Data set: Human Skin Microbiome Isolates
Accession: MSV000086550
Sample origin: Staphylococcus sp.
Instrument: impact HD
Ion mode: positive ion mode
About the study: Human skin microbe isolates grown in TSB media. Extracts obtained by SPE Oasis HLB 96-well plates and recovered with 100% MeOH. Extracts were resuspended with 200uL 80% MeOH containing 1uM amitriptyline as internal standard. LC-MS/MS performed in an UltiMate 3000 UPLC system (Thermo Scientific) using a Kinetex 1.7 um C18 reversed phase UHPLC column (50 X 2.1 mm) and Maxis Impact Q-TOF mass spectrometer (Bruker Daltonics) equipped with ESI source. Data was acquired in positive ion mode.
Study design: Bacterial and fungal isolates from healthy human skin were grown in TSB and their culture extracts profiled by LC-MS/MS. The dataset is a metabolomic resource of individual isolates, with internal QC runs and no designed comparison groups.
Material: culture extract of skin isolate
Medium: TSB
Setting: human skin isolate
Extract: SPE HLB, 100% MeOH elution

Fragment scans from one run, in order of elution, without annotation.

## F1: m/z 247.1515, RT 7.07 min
[124.0601 100]
[148.0626 22]
[165.0907 11]
[125.0631 7]
[120.0540 6]
[107.0305 6]
[154.0499 6]
[83.0275 4]

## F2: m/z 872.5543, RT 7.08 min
[872.5533 100]
[194.9830 14]
[739.4508 12]
[101.0426 6]
[523.4726 5]
[283.0045 5]
[198.9539 5]
[740.4512 4]
[704.4672 4]
[703.4553 4]
[816.5040 3]
[643.5206 3]
[725.4457 2]
[741.4476 2]
[818.5120 2]
[435.1637 2]

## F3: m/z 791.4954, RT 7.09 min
[791.4952 100]
[735.4317 5]
[736.4362 2]
[661.3573 1]

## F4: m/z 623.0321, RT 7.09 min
[623.0322 100]
[540.0043 96]
[477.9855 34]
[558.0146 32]
[475.9892 23]
[393.9648 20]
[455.9820 19]
[413.9719 13]
[415.9667 12]
[331.9451 11]
[351.9519 9]
[541.0096 8]
[457.9794 5]
[269.9230 5]
[291.9275 4]
[289.9312 4]
[353.9475 4]

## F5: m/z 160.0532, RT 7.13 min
[130.0394 100]
[132.0549 43]
[160.0523 39]
[143.0483 33]
[115.0267 29]
[117.0297 17]
[118.0338 11]
[116.0229 9]
[131.0457 9]
[144.0495 8]
[158.0359 7]
[142.0390 7]
[120.0289 5]

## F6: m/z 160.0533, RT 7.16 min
[130.0394 100]
[160.0531 51]
[132.0548 27]
[117.0293 26]
[115.0252 19]
[143.0488 19]
[131.0440 13]
[91.0228 5]
[133.0551 4]

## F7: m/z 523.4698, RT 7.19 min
[523.4691 100]
[95.0550 35]
[109.0724 28]
[123.0893 20]
[81.0369 16]
[137.1076 13]
[85.0694 12]
[97.0704 11]
[111.0879 9]
[151.1249 7]
[83.0532 7]
[225.2042 6]
[71.0509 6]
[96.0583 5]
[207.1925 5]
[67.0190 4]
[138.1095 3]
[79.0216 3]
[72.0541 3]
[69.0357 2]
[152.1295 2]
[165.1418 2]
[82.0421 2]
[99.0504 2]
[125.1079 2]
[121.0744 1]
[208.1933 1]
[299.2449 1]

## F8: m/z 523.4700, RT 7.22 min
[523.4683 100]
[95.0550 36]
[109.0726 29]
[123.0901 16]
[137.1080 15]
[81.0366 12]
[151.1243 10]
[85.0693 10]
[207.1916 9]
[83.0529 8]
[111.0883 7]
[97.0703 5]
[96.0584 4]
[225.2051 4]
[67.0194 4]
[71.0511 4]
[138.1097 3]
[110.0772 3]
[165.1422 3]
[69.0342 3]
[125.1064 3]
[124.0919 2]
[91.0218 2]
[208.1950 2]

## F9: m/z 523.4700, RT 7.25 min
[523.4701 100]
[95.0545 44]
[109.0725 32]
[123.0904 19]
[81.0364 18]
[137.1077 15]
[85.0691 14]
[151.1244 13]
[71.0505 12]
[83.0531 10]
[207.1912 10]
[97.0712 9]
[111.0891 9]
[125.1067 7]
[69.0345 7]
[225.2048 6]
[67.0185 3]
[110.0762 3]
[96.0585 3]
[165.1414 3]
[138.1114 2]
[208.1968 2]
[226.2088 2]
[521.2986 2]
[124.0937 2]

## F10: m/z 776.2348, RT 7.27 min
[355.0614 100]
[299.0506 48]
[359.0197 42]
[356.0631 34]
[223.0457 31]
[371.0930 27]
[357.0597 22]
[429.0824 21]
[284.9962 19]
[360.0202 17]
[281.0373 17]
[300.0514 15]
[225.0272 15]
[523.4679 12]
[167.0333 12]
[341.0076 12]
[372.0942 11]
[361.0219 8]
[415.0332 7]
[266.9870 7]
[194.9832 7]
[301.0488 7]
[373.0882 7]
[445.1108 7]
[224.0466 7]
[149.0202 7]
[430.0842 7]
[297.0710 6]
[73.0125 6]
[285.9983 6]
[286.9944 5]
[431.0806 5]

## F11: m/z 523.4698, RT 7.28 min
[523.4691 100]
[95.0552 38]
[109.0728 25]
[123.0897 17]
[137.1071 13]
[81.0375 13]
[85.0691 12]
[83.0527 10]
[151.1237 8]
[97.0702 7]
[111.0885 6]
[207.1934 6]
[71.0500 5]
[225.2076 5]
[69.0347 4]
[125.1051 4]
[110.0746 3]
[208.1944 3]
[165.1441 2]
[124.0938 2]
[82.0418 2]
[84.0562 2]
[138.1104 2]
[521.3177 2]
[96.0587 2]

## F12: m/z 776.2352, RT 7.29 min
[355.0623 100]
[299.0506 40]
[359.0207 37]
[356.0612 33]
[371.0927 25]
[223.0453 23]
[357.0588 22]
[284.9967 20]
[429.0838 19]
[225.0263 14]
[360.0216 12]
[281.0387 12]
[297.0700 12]
[372.0949 12]
[300.0497 11]
[430.0841 10]
[341.0099 8]
[373.0862 7]
[167.0330 7]
[361.0168 6]
[445.1141 6]
[301.0485 6]
[523.4668 6]
[149.0199 6]
[224.0479 6]
[603.5357 6]
[431.0829 6]
[285.9974 5]
[358.0645 5]
[73.0126 5]
[266.9859 5]
[194.9846 5]

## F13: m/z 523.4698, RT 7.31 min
[523.4689 100]
[95.0550 29]
[109.0721 23]
[123.0901 20]
[137.1068 14]
[85.0688 11]
[151.1239 10]
[81.0374 10]
[83.0539 9]
[97.0721 8]
[207.1918 8]
[71.0513 5]
[225.2046 4]
[111.0876 3]
[125.1060 3]
[69.0351 3]
[138.1101 2]
[67.0197 2]
[110.0758 2]
[99.0861 2]
[283.2527 2]
[84.0568 1]
[152.1260 1]
[96.0618 1]
[165.1427 1]
[98.0751 1]
[113.0686 1]

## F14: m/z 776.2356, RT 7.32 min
[355.0613 100]
[299.0481 52]
[523.4682 50]
[359.0215 43]
[356.0623 33]
[371.0920 31]
[223.0455 29]
[194.9830 25]
[284.9991 21]
[524.4737 19]
[429.0826 17]
[603.5335 16]
[225.0244 16]
[361.0200 15]
[360.0201 14]
[357.0669 14]
[373.0849 13]
[149.0211 13]
[285.9952 13]
[604.5382 11]
[372.0950 10]
[445.1176 9]
[341.0038 9]
[224.0467 9]
[430.0862 9]
[266.9830 9]
[281.0414 9]
[297.0679 8]
[73.0122 8]
[167.0309 7]
[300.0523 7]
[579.5206 7]
[342.0086 7]
[198.9552 7]
[773.4302 6]
[282.0360 6]

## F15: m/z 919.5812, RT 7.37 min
[919.5807 100]
[863.5212 2]
[198.9538 1]
[864.5221 1]
[865.5235 1]
[739.4526 1]
[917.5934 1]

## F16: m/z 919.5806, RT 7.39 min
[919.5801 100]
[863.5222 3]
[739.4525 1]
[864.5232 1]
[442.9468 1]

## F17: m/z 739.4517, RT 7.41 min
[739.4515 100]
[198.9554 80]
[216.9673 11]
[497.2245 10]
[475.2358 8]
[287.1829 6]
[423.1823 6]
[523.4710 3]
[176.9708 3]

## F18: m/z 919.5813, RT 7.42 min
[919.5800 100]
[863.5219 2]
[864.5192 1]
[740.4571 1]
[751.4467 1]
[739.4506 1]
[266.1334 1]
[865.5187 1]
[198.9554 1]

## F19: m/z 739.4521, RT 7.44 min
[739.4514 100]
[198.9556 88]
[497.2227 12]
[475.2391 8]
[216.9688 8]
[287.1831 6]
[423.1807 5]

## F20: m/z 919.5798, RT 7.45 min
[919.5811 100]
[739.4462 3]
[523.4789 1]
[863.5233 1]

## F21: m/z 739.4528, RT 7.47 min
[739.4523 100]
[198.9557 74]
[216.9677 12]
[475.2396 10]
[497.2202 10]
[287.1833 6]
[423.1841 5]
[176.9701 4]
[199.9593 4]
[523.4699 3]

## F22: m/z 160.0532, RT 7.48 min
[130.0392 100]
[160.0528 62]
[132.0552 34]
[115.0262 27]
[143.0473 25]
[131.0437 13]
[118.0356 9]
[117.0279 8]
[142.0399 7]
[158.0347 6]
[91.0224 5]

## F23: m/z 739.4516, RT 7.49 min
[739.4512 100]
[198.9554 81]
[216.9683 11]
[475.2400 9]
[497.2215 8]
[287.1826 7]
[423.1842 4]

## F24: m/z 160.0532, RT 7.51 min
[130.0388 100]
[160.0537 34]
[115.0261 28]
[143.0499 26]
[132.0560 22]
[117.0296 17]
[131.0437 13]
[142.0405 9]
[133.0545 7]
[105.0405 6]
[118.0358 5]

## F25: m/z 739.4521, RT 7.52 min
[739.4518 100]
[198.9555 84]
[216.9676 12]
[475.2373 10]
[497.2209 8]
[287.1830 5]
[423.1826 5]
[523.4703 3]

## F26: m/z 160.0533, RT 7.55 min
[130.0392 100]
[143.0486 38]
[160.0522 35]
[132.0542 34]
[117.0307 21]
[115.0258 19]
[131.0458 11]
[142.0405 9]
[133.0600 8]
[120.0317 6]
[116.0323 4]

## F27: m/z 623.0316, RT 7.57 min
[540.0040 100]
[623.0324 94]
[477.9854 40]
[558.0146 32]
[393.9647 27]
[475.9900 25]
[455.9838 21]
[415.9661 15]
[413.9708 15]
[331.9449 14]
[541.0055 12]
[351.9516 10]
[289.9315 8]
[457.9786 8]
[353.9451 7]
[373.9562 5]
[125.9655 5]
[395.9590 5]
[287.9371 5]
[291.9271 5]
[269.9234 4]

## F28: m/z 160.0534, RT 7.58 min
[130.0389 100]
[160.0519 54]
[115.0273 24]
[132.0538 22]
[143.0478 18]
[117.0299 10]
[131.0472 6]
[142.0398 6]
[118.0368 5]
[102.0616 5]
[120.0282 5]
[144.0417 4]

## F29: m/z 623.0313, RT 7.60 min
[540.0042 100]
[623.0312 89]
[477.9859 34]
[558.0146 29]
[393.9638 21]
[475.9896 21]
[455.9832 20]
[413.9709 14]
[415.9673 14]
[331.9437 12]
[541.0062 9]
[351.9511 8]
[289.9317 8]
[457.9780 7]
[291.9268 6]
[287.9362 5]
[478.9839 5]
[373.9565 5]
[269.9250 5]
[125.9654 4]
[353.9458 4]

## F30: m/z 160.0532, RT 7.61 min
[130.0392 100]
[160.0554 30]
[132.0541 27]
[143.0487 22]
[117.0298 13]
[115.0265 13]
[131.0442 11]
[142.0379 6]
[105.0404 6]

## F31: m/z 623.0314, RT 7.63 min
[540.0038 100]
[623.0314 90]
[477.9849 39]
[558.0151 34]
[475.9889 25]
[393.9648 23]
[455.9830 18]
[413.9716 15]
[331.9434 14]
[415.9667 14]
[541.0041 11]
[289.9304 10]
[457.9787 9]
[351.9525 8]
[333.9399 6]
[287.9341 6]
[125.9646 5]
[269.9235 5]
[559.0188 5]
[353.9461 4]
[291.9256 4]
[478.9795 4]

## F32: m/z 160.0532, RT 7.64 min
[130.0387 100]
[160.0530 42]
[143.0481 31]
[132.0558 29]
[115.0264 26]
[117.0304 14]
[116.0279 10]
[131.0430 8]
[142.0408 7]
[118.0380 7]
[120.0289 4]

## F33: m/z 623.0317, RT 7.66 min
[540.0041 100]
[623.0319 90]
[477.9851 33]
[558.0148 33]
[475.9901 22]
[393.9638 22]
[455.9825 20]
[413.9716 13]
[331.9450 13]
[415.9663 13]
[541.0080 9]
[351.9496 9]
[289.9316 7]
[457.9805 6]
[353.9456 5]
[290.9147 5]

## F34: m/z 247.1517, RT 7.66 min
[124.0603 100]
[148.0637 37]
[165.0901 12]
[107.0318 9]
[120.0540 4]

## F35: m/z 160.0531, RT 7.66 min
[130.0391 100]
[160.0539 39]
[132.0551 30]
[143.0479 28]
[115.0263 27]
[131.0443 22]
[142.0404 18]
[117.0291 17]
[158.0350 7]
[118.0379 6]
[120.0256 5]
[116.0300 5]

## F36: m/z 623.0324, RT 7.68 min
[623.0323 100]
[540.0035 96]
[477.9857 41]
[558.0148 33]
[393.9632 27]
[475.9886 25]
[455.9821 22]
[331.9445 18]
[415.9656 16]
[413.9711 14]
[541.0062 8]
[289.9306 8]
[351.9522 8]
[457.9797 7]
[395.9595 6]
[287.9359 5]
[353.9483 5]
[269.9222 5]
[478.9815 5]
[309.9389 4]
[290.9151 4]
[373.9576 4]
[333.9417 4]
[125.9650 4]
[391.9651 4]
[204.9565 4]
[291.9265 4]

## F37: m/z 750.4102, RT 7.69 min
[709.3820 100]
[711.3812 45]
[710.3854 41]
[712.3836 20]
[523.4684 5]

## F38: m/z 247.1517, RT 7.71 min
[124.0602 100]
[148.0630 24]
[107.0323 11]
[165.0913 10]
[125.0619 9]
[120.0526 6]
[83.0270 6]
[154.0511 4]

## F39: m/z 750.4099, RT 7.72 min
[709.3832 100]
[711.3828 57]
[710.3839 54]
[712.3819 20]
[713.3874 5]
[693.3506 4]

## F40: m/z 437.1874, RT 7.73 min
[437.1875 100]
[229.1378 12]
[435.2605 11]
[435.2166 8]
[267.0999 6]
[326.2015 5]
[123.0141 5]
